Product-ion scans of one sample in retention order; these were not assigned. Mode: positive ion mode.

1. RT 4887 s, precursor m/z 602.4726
156.1583=12  262.2996=7  272.1010=7  320.2478=8  328.2936=10  372.2804=8  406.3079=8  417.2801=6  419.0762=6  442.3727=6  497.2889=6  510.5198=9  515.4706=6  517.3863=13  526.3616=8  528.3880=18  529.3556=9  539.4513=6  542.4390=6  543.6320=15  544.4475=22  545.3804=12  546.5078=8  560.0436=12  570.3615=9  574.2817=7  584.4521=100  585.5127=59

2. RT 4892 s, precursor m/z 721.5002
184.0392=100  184.9841=13  336.2085=7  386.4496=6  397.2567=5  465.3538=4  479.4254=6  483.4933=6  497.3642=8  511.3801=4  531.5315=6  533.3540=5  547.3708=7  573.4117=4  580.6127=13  591.5919=8  597.5535=24  633.4219=5  645.5742=7  647.3849=12  657.7596=7  661.5464=20  663.5183=8  665.4882=5  677.3611=7  703.6519=45  704.6000=10  712.8309=10

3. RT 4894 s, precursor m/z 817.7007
184.0113=100  184.9779=17  186.0765=5  676.7095=3  677.6078=2  758.6627=2  759.5944=2  775.5642=3  799.1139=3  799.7754=18  800.8005=6

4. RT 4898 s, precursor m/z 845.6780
184.0190=100  185.0097=15  186.0361=2  524.6006=2  660.7137=2  704.7441=4  785.7456=2  786.9133=3  827.7504=15  828.7701=12

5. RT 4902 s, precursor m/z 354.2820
103.0569=100  175.0322=67  266.9313=4  336.1790=6  337.1817=34

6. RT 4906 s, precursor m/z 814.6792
183.9942=100  184.9737=15  673.6672=12  729.5511=2  755.6836=4  756.7036=3  771.5781=6  796.5912=26  797.7367=3

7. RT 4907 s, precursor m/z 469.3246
157.0904=4  212.9681=7  275.1831=4  280.1948=5  283.1811=8  297.3095=7  309.1651=9  329.1535=56  330.2134=10  339.2036=5  357.2680=5  381.3152=7  409.3545=27  410.2650=9  411.2356=18  412.1897=6  433.3202=11  440.0701=5  451.2565=100  452.3363=42  453.1931=5  461.1476=7

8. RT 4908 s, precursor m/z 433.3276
98.9836=100  149.0223=21  208.9514=13  210.9483=18  433.3272=2

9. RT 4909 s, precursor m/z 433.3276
85.0863=34  127.0822=74  141.0737=60  141.9106=4  148.9776=18  208.8700=8  211.0289=7  239.1996=4  271.1490=4  275.1389=90  289.0619=100  293.1908=32  307.2470=21  318.9389=10  320.9049=75  321.9292=9  322.9420=52  345.0688=4  359.2824=5  373.1692=7  375.0846=4  377.2059=4  387.3106=5  391.1997=4  397.4372=4  415.3519=30  416.3083=21  424.6729=5

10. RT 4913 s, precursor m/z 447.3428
85.1080=21  99.0702=20  141.0575=73  142.1016=37  148.9800=9  149.9951=3  289.0132=63  290.0497=100  307.1433=17  308.2304=32  390.2181=3  430.2235=10  431.2445=8  432.1647=13

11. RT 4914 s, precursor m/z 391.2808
113.0605=29  148.9296=94  166.9345=24  247.1592=2  261.0782=16  279.0685=100  331.2998=2  373.3250=14  374.2109=4

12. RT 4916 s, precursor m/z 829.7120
184.0179=100  185.0594=2  688.7838=8  755.2847=2  769.6344=3  770.5798=12  771.5035=6  811.6978=25  812.7476=3

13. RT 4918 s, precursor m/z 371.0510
116.9672=19  159.0138=3  192.8961=2  195.0346=100  268.9478=8  285.0077=16  310.9944=8  329.0048=7  353.0421=3  355.0673=11  371.0515=3

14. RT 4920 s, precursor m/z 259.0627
72.1022=8  118.0881=11  123.0814=11  131.0658=10  133.0662=8  134.0546=12  135.1301=20  151.8960=7  156.9555=8  158.0473=7  163.1521=9  169.1667=7  171.1637=15  176.0836=9  179.0537=8  198.1411=13  199.1888=15  200.0203=18  213.0495=6  215.1544=9  216.2047=26  217.0959=53  223.1726=10  224.1157=10  225.2329=21  231.2064=10  241.1103=100  242.0640=54

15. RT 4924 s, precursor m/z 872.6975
183.9784=49  185.0060=6  186.0287=3  210.0320=2  287.1682=2  549.5726=2  551.4835=24  573.4669=10  575.5398=34  577.5616=10  598.5712=2  599.5453=47  601.5781=5  627.6049=6  687.5494=4  754.5780=2  813.5312=3  814.7106=2  837.7236=12  854.7651=9  855.7260=100

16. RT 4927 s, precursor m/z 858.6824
183.9702=100  195.0231=4  196.1260=4  411.2910=2  561.5847=3  594.5439=3  601.5889=2  602.4707=11  663.3595=3  673.6233=2  675.5172=6  689.8517=4  717.7230=8  798.5760=5  799.6431=23  800.5782=4  814.6641=3  822.7883=2  840.6985=19  841.7430=5

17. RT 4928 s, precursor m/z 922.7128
223.1351=3  293.2407=3  311.2925=8  313.2963=4  575.5690=20  576.5844=7  577.6379=100  599.5671=5  601.5789=15  607.5942=3  621.5161=4  623.5406=20  624.8873=4  625.6318=24  648.5740=3  649.5940=35  651.5950=7  685.4520=3  686.6053=3  737.6838=3  782.7314=3  837.6927=77  862.8250=3  863.8246=5  864.8661=3  887.9280=7  905.0596=12  905.8225=84

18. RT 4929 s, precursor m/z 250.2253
111.0485=2  122.1139=3  138.0158=100  140.0285=19  153.0767=33  176.1452=2  178.1169=56  179.0910=38  180.1490=3  190.0596=44  192.1838=7  193.1243=48  194.0326=4  207.1752=3  208.0717=4  222.1871=2  232.0971=18  233.1244=12

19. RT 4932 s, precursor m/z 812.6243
184.0311=100  185.0478=11  467.4857=3  528.4287=3  618.1279=5  627.5736=7  629.6013=4  671.5802=14  672.6246=2  727.7068=2  728.5951=6  752.5885=4  753.6194=35  754.5520=14  755.5884=3  769.5731=3  776.6683=2  793.8879=3  794.7412=19  795.7484=5

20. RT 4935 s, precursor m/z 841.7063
183.9478=100  184.9560=8  229.2327=3  424.2605=2  443.4879=2  465.3123=3  495.4802=3  496.4977=5  555.3457=3  567.8965=3  577.8363=3  615.6674=3  624.7775=2  656.6824=5  658.7230=4  664.9250=2  701.5172=3  756.5067=98  757.6342=5  768.5432=3  779.6818=3  781.6682=16  782.5839=88  783.5883=14  794.6224=3  805.6942=4  823.6654=44  824.7227=10

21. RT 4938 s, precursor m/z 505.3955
174.0449=6  221.2221=6  237.0993=5  282.9620=6  287.2652=6  364.3103=14  375.2887=8  381.1704=6  386.2947=7  405.3461=6  406.3318=5  407.2971=6  417.0453=9  429.2867=11  431.2895=6  433.3508=5  443.3116=7  445.2684=21  446.5102=11  447.3554=9  448.4472=6  461.1184=5  469.3575=12  475.2456=5  486.4597=8  487.3895=100  488.4324=25  489.3846=7

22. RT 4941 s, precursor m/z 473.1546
103.0748=9  116.9673=18  167.1525=3  195.0346=100  237.0811=35  267.1179=3  361.1542=11  417.2161=22

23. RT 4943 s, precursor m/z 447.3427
85.1062=18  99.0973=17  141.0704=65  149.0366=6  289.0707=100  307.2326=32  429.3989=3  431.1061=5

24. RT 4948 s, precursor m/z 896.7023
183.9675=53  293.2601=4  311.2386=7  313.2712=5  367.3692=3  523.5889=2  528.3317=3  549.5432=12  551.4730=89  552.3357=2  575.5549=25  577.6051=12  597.5085=9  599.5423=38  601.6267=8  608.6025=2  623.5144=31  625.5571=2  651.5721=7  702.6056=5  756.5986=5  811.6746=17  836.7034=3  837.6693=17  838.7462=8  861.7700=13  878.7223=21  879.7982=100

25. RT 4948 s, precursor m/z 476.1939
100.1115=100  106.8866=11  149.0437=65  155.1524=9  190.1216=11  216.1483=10  221.0825=50  225.0409=66  239.0928=34  281.0507=20  295.1014=42  299.0588=32  400.7217=11  417.8548=75  418.6554=11  474.0048=10

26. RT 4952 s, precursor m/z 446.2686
237.0422=2  256.1391=2  257.2140=2  259.1248=2  342.0629=5  360.1051=2  371.2690=2  386.2074=10  387.3752=4  388.1853=4  389.3372=3  390.1312=2  411.2466=7  428.3236=26  429.3538=32  430.0992=100  431.1871=4

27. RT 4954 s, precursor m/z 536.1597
149.0438=37  167.0543=15  221.0827=9  223.0619=8  225.0423=2  239.0929=5  281.0492=49  299.0596=100  302.9067=4  320.9176=10  322.9123=4  341.0157=5  344.9741=14  358.8410=6  359.0258=15  415.0341=50  417.8542=26  433.8470=3  434.8569=4  451.8588=7  476.8668=51  477.8676=3  503.1046=5

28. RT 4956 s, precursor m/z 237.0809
111.9054=2  116.9673=71  117.9705=30  148.1127=2  178.1215=4  195.0345=59  196.0379=100

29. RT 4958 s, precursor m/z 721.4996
167.1210=5  183.9761=100  185.0578=27  337.2844=7  425.3637=5  443.5114=7  465.4260=5  483.4553=9  491.3425=6  495.2762=6  503.5751=8  509.4593=5  531.2559=7  533.5513=8  537.5306=30  551.4178=7  553.4885=5  579.8368=6  580.5577=16  589.3286=5  597.5816=27  623.5477=14  661.5215=27  663.5975=14  677.6990=11  679.3862=10  685.3080=7  703.6340=64

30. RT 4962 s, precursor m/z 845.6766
183.9629=100  185.0074=17  548.4904=3  662.6237=2  704.6665=4  785.6240=3  827.6995=17  828.7355=8

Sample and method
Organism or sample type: Mus musculus
This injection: strain: C57BL/6J; material: lung; method: LC-MS/MS lipidomics, HSS T3 column, Velos Orbitrap, positive mode
Data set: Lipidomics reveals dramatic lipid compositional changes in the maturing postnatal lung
